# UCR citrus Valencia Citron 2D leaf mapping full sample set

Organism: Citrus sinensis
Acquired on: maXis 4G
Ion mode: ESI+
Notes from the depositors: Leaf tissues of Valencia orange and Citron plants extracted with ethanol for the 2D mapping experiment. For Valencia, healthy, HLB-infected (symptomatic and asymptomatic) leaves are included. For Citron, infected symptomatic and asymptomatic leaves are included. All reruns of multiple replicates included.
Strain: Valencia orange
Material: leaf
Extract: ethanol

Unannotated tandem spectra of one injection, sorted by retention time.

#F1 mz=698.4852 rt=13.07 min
High, > 30 %	698.485
Mid, 10–30 %	695.133, 225.044, 369.126, 349.275
Low, ≤ 10 %	365.147, 149.039, 123.052, 231.080, 370.105, 190.905, 615.600, 151.013, 359.797, 685.155, 239.091, 299.067, 301.070, 447.077, 168.037, 173.147, 99.079, 695.251, 184.887, 284.030, 365.897, 423.229, 147.067, 554.460, 328.939, 695.585, 501.334, 315.109, 696.133, 295.080, 619.367

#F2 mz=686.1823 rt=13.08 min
High, > 30 %	299.062, 225.042, 223.064, 355.066, 285.008, 371.102, 281.051, 686.179, 297.081, 300.060, 266.997
Mid, 10–30 %	356.072, 207.030, 357.071, 372.100, 283.034, 224.057, 226.039, 341.017, 429.092, 359.018, 282.055, 301.052, 373.080, 287.010, 227.028
Low, ≤ 10 %	209.012, 343.997, 374.102, 298.090, 285.994, 445.113, 683.224, 190.998, 210.010, 430.087

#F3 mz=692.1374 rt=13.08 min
High, > 30 %	692.141
Mid, 10–30 %	689.175, 268.991, 225.036, 285.014, 374.092, 299.061, 690.168, 227.032, 300.061, 355.074, 223.058, 226.043, 357.069
Low, ≤ 10 %	358.063, 356.068, 123.039, 191.000, 281.054, 373.110, 225.066, 302.060, 344.986, 283.040, 359.028, 89.061, 689.338, 261.054, 339.294, 371.100, 283.117, 298.100, 362.971, 372.104, 581.226, 301.071

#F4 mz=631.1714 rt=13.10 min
High, > 30 %	631.172
Mid, 10–30 %	373.100
Low, ≤ 10 %	223.060, 357.070, 301.062, 224.068, 446.117, 299.065, 447.120, 565.575, 298.087, 371.115, 207.033, 287.007, 356.074, 431.085, 300.064, 355.063, 372.106, 226.060, 225.038, 283.041, 285.012, 375.087, 448.117, 302.057, 226.037, 225.063, 587.551, 188.049, 307.021, 626.223, 429.079, 588.540, 284.043, 430.098

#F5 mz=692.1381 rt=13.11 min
High, > 30 %	692.140
Mid, 10–30 %	357.073, 298.087, 225.042, 372.102, 93.054, 359.817, 374.099, 527.241, 117.090, 151.043, 115.110, 281.032, 283.052, 223.049, 285.026, 347.295, 575.081
Low, ≤ 10 %	185.945, 240.921, 577.470, 269.993, 279.118, 688.406, 208.043, 231.052, 190.899, 327.968, 330.220, 358.063, 226.047, 432.096, 689.199, 207.027, 212.006, 403.278

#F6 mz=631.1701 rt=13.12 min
High, > 30 %	631.170
Mid, 10–30 %	373.096
Low, ≤ 10 %	372.103, 371.108, 375.099, 223.065, 285.007, 300.067, 447.127, 355.068, 374.090, 283.050, 357.071, 445.125, 287.000, 225.046, 356.071, 301.054, 281.049, 227.046, 448.119, 297.079, 267.023, 446.121, 265.039, 266.997, 267.995, 283.009, 285.031, 359.052, 270.935, 301.099, 209.021, 286.003, 432.097, 487.873

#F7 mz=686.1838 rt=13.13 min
High, > 30 %	225.040, 355.067, 299.062, 371.099, 285.007, 223.059, 356.070, 281.050
Mid, 10–30 %	359.031, 300.062, 372.105, 297.081, 298.077, 209.009, 266.997, 429.089, 227.022, 207.032, 373.091, 374.079, 226.044, 265.013, 208.033, 221.073, 301.051, 362.028, 267.997, 283.052, 359.834, 686.178, 186.120, 149.049, 174.159, 282.044, 268.975, 446.095

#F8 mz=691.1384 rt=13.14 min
High, > 30 %	691.138
Mid, 10–30 %	285.008, 225.041, 299.060, 356.071, 223.061, 373.103, 371.102, 227.041, 301.056
Low, ≤ 10 %	226.041, 286.012, 284.044, 357.065, 355.073, 287.010, 310.313, 343.014, 302.058, 266.990, 283.044, 267.996, 431.083, 297.080, 300.063, 449.090, 224.066, 281.048, 688.178, 298.087, 89.056, 372.110, 151.040, 248.995, 689.188, 354.927

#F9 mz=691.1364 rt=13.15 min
High, > 30 %	691.138
Mid, 10–30 %	225.042, 357.069, 373.099, 356.064, 300.062, 297.077
Low, ≤ 10 %	355.070, 299.069, 223.062, 226.040, 283.040, 358.077, 301.064, 394.012, 298.080, 372.107, 375.078, 281.052, 371.096, 190.886, 287.005, 286.016, 373.058, 224.071, 689.184, 688.475, 200.117, 247.193, 285.026, 87.977, 431.085, 687.519, 194.048, 227.040, 335.266

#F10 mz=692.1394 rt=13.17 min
High, > 30 %	692.140
Mid, 10–30 %	299.062, 372.101, 223.059
Low, ≤ 10 %	190.902, 208.908, 224.066, 358.073, 431.089, 298.085, 124.085, 229.026, 399.128, 283.117, 307.186, 577.463, 430.077, 280.030, 331.915, 125.090, 288.007, 344.017, 632.163, 180.079, 207.030, 297.032, 312.866, 535.116, 241.200, 361.017, 161.069, 225.061, 226.049, 301.046, 326.142, 463.264

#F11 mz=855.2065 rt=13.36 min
High, > 30 %	855.205
Mid, 10–30 %	371.097, 355.071, 299.061, 372.100, 356.070
Low, ≤ 10 %	445.118, 373.100, 430.090, 357.068, 225.039, 374.095, 266.997, 361.025, 301.055, 167.051, 446.117, 447.118, 285.008, 297.084, 224.063, 359.030, 168.056, 227.036, 268.988, 360.031, 149.040, 300.061, 287.008, 208.031, 223.064, 448.120, 429.086, 341.023, 281.057, 283.032

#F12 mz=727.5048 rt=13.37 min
High, > 30 %	727.510
Mid, 10–30 %	725.553, 645.458, 331.161, 363.159, 429.081, 599.488, 677.463
Low, ≤ 10 %	725.500, 243.178, 173.152, 273.059, 389.121, 355.241, 431.920, 557.291, 725.811, 725.086, 297.095, 437.020, 473.886, 487.314, 563.011, 402.946, 403.750, 429.808, 725.239, 669.793, 685.438, 591.598, 661.021

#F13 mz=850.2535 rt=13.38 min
High, > 30 %	371.102, 355.069, 285.009, 225.043, 356.072, 299.061, 359.031, 445.120, 223.062
Mid, 10–30 %	266.999, 149.044, 281.048, 429.092, 446.120, 301.060, 283.031, 300.058, 373.082, 297.081, 303.022, 282.055, 372.097, 207.031, 286.013, 287.015, 503.105, 357.072
Low, ≤ 10 %	268.981, 341.017, 224.073, 239.095, 167.055, 361.032, 226.045, 447.109, 341.055

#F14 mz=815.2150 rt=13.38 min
High, > 30 %	299.062, 355.069, 356.072, 167.056, 359.030
Mid, 10–30 %	225.041, 239.096, 221.084, 149.044, 266.994, 357.080, 430.092, 313.120, 222.087, 226.058, 267.021, 341.016, 360.041, 402.967
Low, ≤ 10 %	151.040, 223.069, 342.993, 431.092, 563.082, 385.964, 131.053, 281.047, 451.048, 207.023, 168.057, 269.979, 661.978, 287.012, 369.114, 240.062, 345.987

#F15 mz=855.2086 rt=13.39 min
High, > 30 %	855.206
Mid, 10–30 %	371.103, 373.102, 372.103, 355.068
Low, ≤ 10 %	446.114, 445.120, 356.070, 374.107, 299.058, 223.063, 285.010, 297.081, 447.121, 359.022, 357.068, 225.040, 430.087, 301.062, 358.067, 286.014, 300.063, 429.086, 226.039, 431.094, 503.109, 341.359, 227.045, 298.078, 449.118, 448.121, 281.054, 360.026, 224.086, 341.016, 241.089

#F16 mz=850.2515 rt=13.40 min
High, > 30 %	355.069, 371.101, 285.011, 225.043, 299.063, 445.116, 446.120, 359.031
Mid, 10–30 %	373.099, 372.097, 356.060, 357.072, 167.055, 149.044, 281.048, 297.074, 300.059, 360.027, 191.005, 266.997, 283.057, 324.978, 227.040, 250.980, 447.112, 429.086, 268.962, 423.205
Low, ≤ 10 %	75.043, 503.107, 808.009, 196.903, 225.098, 361.029, 430.087, 223.062

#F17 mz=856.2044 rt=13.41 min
High, > 30 %	856.205
Mid, 10–30 %	372.098, 373.089, 371.099, 285.008, 355.067, 223.060
Low, ≤ 10 %	357.070, 356.064, 446.115, 448.145, 299.074, 374.118, 266.995, 91.056, 266.251, 777.556, 295.908, 580.129, 158.965, 301.120, 431.083, 684.966, 447.138, 611.449, 225.046, 287.021, 374.076, 429.079, 430.087, 853.142, 544.099, 225.069, 344.984, 149.039, 168.025

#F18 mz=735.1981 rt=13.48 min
High, > 30 %	735.191, 431.090, 430.087, 299.058
Mid, 10–30 %	356.072, 357.068, 371.100, 287.015, 225.042, 429.086, 374.101, 447.116, 359.025, 446.113, 373.096, 285.011, 283.049, 306.828, 732.832, 253.090, 213.066, 581.847, 226.035, 502.911
Low, ≤ 10 %	612.482, 715.484, 126.090, 207.037, 360.042, 372.100, 382.981, 587.558, 732.116, 301.068, 608.840, 733.548

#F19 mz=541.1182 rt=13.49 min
High, > 30 %	541.115
Mid, 10–30 %	505.101, 299.043
Low, ≤ 10 %	361.033, 305.164, 521.145, 267.998, 285.017, 301.084, 344.986, 301.057, 151.042, 168.036, 225.038, 208.907, 215.999, 223.071, 300.054, 346.989, 528.129, 539.137, 393.288, 387.045, 419.027, 465.212, 161.078, 167.056, 364.901, 506.092, 538.183, 265.018, 302.060, 356.067, 191.066, 417.039, 274.296

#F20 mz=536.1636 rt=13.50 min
High, > 30 %	299.062, 503.111
Mid, 10–30 %	489.806, 283.033, 297.083, 221.078, 326.963, 519.148, 415.033, 504.101, 225.053, 300.065, 344.974, 359.023, 346.969, 286.020, 267.001, 281.048, 301.056, 342.992, 168.051, 356.111, 285.014, 149.050, 167.061, 400.023
Low, ≤ 10 %	234.047, 511.069, 123.081, 219.025, 419.234, 298.113, 520.132, 533.278, 147.060, 224.060

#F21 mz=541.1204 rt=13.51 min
High, > 30 %	541.117
Low, ≤ 10 %	301.058, 505.106, 302.062, 506.093, 299.078, 300.059, 538.153, 539.152, 303.053, 167.051, 149.048, 417.041, 521.145, 284.039, 312.883, 285.032, 346.973, 513.500, 262.131, 538.512, 221.083, 241.100, 282.289, 313.146, 426.978, 326.985, 521.246, 168.051, 287.003, 228.036, 507.102, 283.290, 328.963, 399.025, 420.065

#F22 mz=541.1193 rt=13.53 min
High, > 30 %	541.118
Low, ≤ 10 %	301.059, 505.107, 299.056, 506.110, 538.159, 283.043, 361.031, 303.058, 521.144, 417.039, 167.056, 268.991, 281.083, 149.058, 301.091, 372.239, 300.099, 317.126, 418.026, 497.301, 507.129, 284.040, 315.916, 373.176, 170.046, 239.087, 416.028, 151.041, 207.029, 241.086, 373.202, 536.150, 537.179, 263.156, 280.931

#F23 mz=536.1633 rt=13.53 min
High, > 30 %	299.060, 503.103
Mid, 10–30 %	300.062, 281.052, 519.134, 149.045, 415.033, 282.051, 505.109, 504.106, 301.054, 344.959, 345.973
Low, ≤ 10 %	147.063, 265.017, 359.021, 433.022, 381.798, 506.104, 149.012, 268.001, 283.062, 521.145, 297.080, 223.056, 285.003, 299.298, 167.048, 239.092, 282.280, 165.071, 347.965, 360.026, 302.063, 533.284, 322.129

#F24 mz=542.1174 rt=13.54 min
High, > 30 %	542.117
Mid, 10–30 %	321.132, 502.029, 223.089, 302.058, 220.067, 265.881, 207.026, 283.046, 299.067, 311.268, 341.163, 191.900, 429.090, 507.228
Low, ≤ 10 %	506.085, 327.979

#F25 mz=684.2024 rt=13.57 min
High, > 30 %	429.088, 225.042, 684.203, 359.027, 355.071, 239.094, 430.093, 356.069
Mid, 10–30 %	299.063, 285.009, 360.026, 240.101, 91.054, 167.057, 221.080, 147.062, 343.999, 266.997, 223.052, 431.095, 432.081, 226.043, 357.070, 149.042, 361.021, 358.066, 281.049, 326.963
Low, ≤ 10 %	209.009, 403.966, 341.011, 315.107, 403.012, 342.997, 324.980, 227.044

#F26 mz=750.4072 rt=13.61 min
High, > 30 %	709.383, 711.383, 710.386
Mid, 10–30 %	712.389, 693.352, 695.347
Low, ≤ 10 %	431.130, 694.368, 331.150, 711.309, 694.326, 471.148, 147.115, 433.117, 409.237, 713.408, 432.122, 449.131, 176.117, 191.141, 369.260, 472.151, 147.135, 319.036, 294.154, 175.110, 237.099, 696.347, 139.964, 273.062, 447.150, 195.135, 677.317, 195.055, 308.203, 487.190

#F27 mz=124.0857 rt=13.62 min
High, > 30 %	124.085
Low, ≤ 10 %	84.037, 83.060, 121.963

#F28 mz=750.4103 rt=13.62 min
High, > 30 %	709.382, 711.381, 710.391
Mid, 10–30 %	693.351, 712.382
Low, ≤ 10 %	331.148, 333.070, 489.176, 694.350, 695.349, 487.189, 387.206, 175.109, 471.160, 219.092, 319.025, 694.309, 631.424, 696.354, 711.444, 332.146, 191.146, 679.318, 472.148, 653.313, 251.085, 473.158, 209.132, 521.207, 710.306

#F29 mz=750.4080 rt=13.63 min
High, > 30 %	709.382, 711.382, 710.386
Mid, 10–30 %	712.380, 693.350
Low, ≤ 10 %	695.346, 387.202, 694.352, 331.146, 219.090, 191.142, 487.182, 471.150, 713.391, 333.069, 637.286

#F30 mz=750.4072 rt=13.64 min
High, > 30 %	709.380, 711.380, 710.383
Mid, 10–30 %	712.384, 693.349
Low, ≤ 10 %	713.382, 331.146, 695.350, 694.356, 333.069, 387.200, 317.037, 487.179, 237.098

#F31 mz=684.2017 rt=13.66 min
High, > 30 %	359.026, 429.086, 355.067, 684.198, 225.043, 239.093, 430.087, 299.062, 285.009, 149.043
Mid, 10–30 %	361.024, 341.018, 431.085, 360.027, 167.054, 207.031, 221.080, 266.997, 356.071, 295.100, 357.066, 418.991, 147.065, 281.051, 301.061
Low, ≤ 10 %	286.005, 342.018, 400.980, 240.094, 324.981, 91.057, 241.093, 226.036, 401.974, 344.974, 402.980

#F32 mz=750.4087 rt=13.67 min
High, > 30 %	709.382, 711.382, 710.385
Mid, 10–30 %	712.381
Low, ≤ 10 %	693.348, 695.352, 219.092, 694.355, 331.147, 471.150, 487.182, 713.387

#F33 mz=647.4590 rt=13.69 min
High, > 30 %	647.452, 235.054, 347.175
Mid, 10–30 %	608.419, 147.110, 311.113, 403.227, 441.292, 228.130, 390.050, 292.121, 321.127, 593.396
Low, ≤ 10 %	442.246, 645.232, 252.885, 280.092, 337.899, 529.970, 281.193, 480.849, 588.542, 609.440, 225.040, 587.535, 645.520, 506.810, 592.399, 606.021, 249.880, 457.273, 442.292

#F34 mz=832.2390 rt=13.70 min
High, > 30 %	355.068, 149.042, 239.093, 225.043, 299.057, 832.241, 415.033, 359.027, 356.065, 344.972, 283.032
Mid, 10–30 %	418.999, 285.003, 167.057, 147.064, 300.056, 357.062, 361.025, 241.090, 360.021, 240.097, 709.390, 374.081, 503.106, 281.052, 191.009, 243.231, 373.084, 504.110, 579.122, 265.058, 420.987, 248.981, 286.010, 429.080, 295.104

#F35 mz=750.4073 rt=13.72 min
High, > 30 %	709.381, 711.380, 710.384
Mid, 10–30 %	712.382, 693.351
Low, ≤ 10 %	695.347, 694.349, 331.144, 487.183, 471.153, 713.390, 387.210, 219.092

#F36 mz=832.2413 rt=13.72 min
High, > 30 %	355.068, 299.059, 239.092, 359.025, 356.072, 832.240
Mid, 10–30 %	285.012, 357.069, 167.052, 221.083, 267.003, 281.054, 503.109, 149.051, 240.093, 326.959, 418.995, 301.060, 430.087, 709.377, 400.978, 360.016, 344.978, 577.129, 286.007, 147.064, 268.999, 419.996, 415.040
Low, ≤ 10 %	208.031, 241.075, 504.112, 225.041, 265.018, 429.084, 469.668

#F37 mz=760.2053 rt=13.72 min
High, > 30 %	225.041, 285.008, 299.060, 371.101, 355.074, 756.535, 760.194, 359.041, 297.081
Mid, 10–30 %	757.032, 266.993, 223.063, 757.555, 283.030, 344.987, 299.090, 503.116, 97.103, 265.015, 373.103, 445.120, 429.088, 267.996, 235.964, 169.033, 225.996, 295.209, 357.069, 207.033, 728.015, 149.048, 224.058, 300.019, 300.058, 147.063
Low, ≤ 10 %	211.005

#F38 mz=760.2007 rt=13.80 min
High, > 30 %	371.098, 299.061, 760.205, 355.068, 285.007, 225.044, 372.105, 223.059
Mid, 10–30 %	281.052, 429.087, 300.064, 445.127, 373.104, 91.058, 209.005, 356.065, 226.042, 266.996, 756.521, 225.073, 286.008, 207.026, 227.027, 446.127
Low, ≤ 10 %	283.032, 287.016, 297.085, 297.067, 359.019, 415.028, 358.067, 757.524, 359.072, 471.960, 591.503, 228.037

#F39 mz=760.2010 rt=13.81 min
High, > 30 %	371.100, 355.069, 760.202, 299.059, 223.059
Mid, 10–30 %	372.101, 225.042, 285.009, 445.125, 429.090, 297.080, 356.067, 281.052, 266.994, 300.061, 207.033, 147.061, 301.059, 357.066
Low, ≤ 10 %	283.024, 227.022, 756.500, 224.064, 374.094, 430.094, 209.023, 341.021, 359.023, 344.987, 209.012, 373.101, 431.088, 750.414, 446.124, 758.275, 228.024

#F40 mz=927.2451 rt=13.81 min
High, > 30 %	927.248
Mid, 10–30 %	372.105, 285.009, 149.040, 359.026, 299.062, 371.075, 429.092, 373.115, 223.062, 446.125, 300.064, 356.059, 373.091, 445.118, 923.997, 281.057, 91.051, 430.095, 226.051, 288.215, 355.072, 297.099, 923.022, 266.996, 492.936, 248.974, 286.001
Low, ≤ 10 %	287.009, 617.971, 283.021, 678.987, 790.025, 209.030, 216.981, 225.049
